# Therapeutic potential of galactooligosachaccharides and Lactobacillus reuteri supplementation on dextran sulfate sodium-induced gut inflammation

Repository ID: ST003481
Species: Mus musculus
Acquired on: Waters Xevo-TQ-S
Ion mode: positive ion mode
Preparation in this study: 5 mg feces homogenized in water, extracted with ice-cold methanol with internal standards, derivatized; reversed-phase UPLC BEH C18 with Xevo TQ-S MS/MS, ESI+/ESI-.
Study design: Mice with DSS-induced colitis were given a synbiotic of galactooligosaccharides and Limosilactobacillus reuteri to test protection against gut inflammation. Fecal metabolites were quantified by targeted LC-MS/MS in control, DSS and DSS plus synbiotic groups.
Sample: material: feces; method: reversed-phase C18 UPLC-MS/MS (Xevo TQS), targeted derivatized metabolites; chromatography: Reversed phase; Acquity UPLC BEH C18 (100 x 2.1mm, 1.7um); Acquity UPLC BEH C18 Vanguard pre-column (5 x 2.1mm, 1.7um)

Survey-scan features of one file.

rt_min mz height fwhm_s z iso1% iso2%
2.22 325.100 4.3e4 9 - - -
2.24 131.900 2.7e4 3 - - -
2.27 267.100 4.8e4 6 - - -
2.27 520.100 5.5e3 4 - - -
2.28 339.200 1.4e4 2 - - -
2.28 376.100 1.1e5 5 - - -
2.29 342.200 7.3e3 3 - - -
2.34 131.900 1.9e4 5 - - -
2.42 342.200 3.4e4 2 - - -
2.46 342.200 1.2e4 2 - - -
2.48 339.200 2.2e4 2 - - -
2.55 267.100 6.7e4 7 - - -
2.64 325.100 4.3e5 4 - - -
2.66 376.100 9.1e3 2 - - -
2.69 267.100 3.7e4 1 - - -
2.72 376.100 4.4e3 2 - - -
2.72 342.200 2.2e6 5 - - -
2.76 325.100 2.4e5 4 - - -
2.78 131.900 1.7e5 3 - - -
2.82 339.200 2.3e5 4 - - -
2.83 376.100 6.6e2 2 - - -
2.84 267.100 1.7e4 2 - - -
2.91 339.200 3.1e4 1 - - -
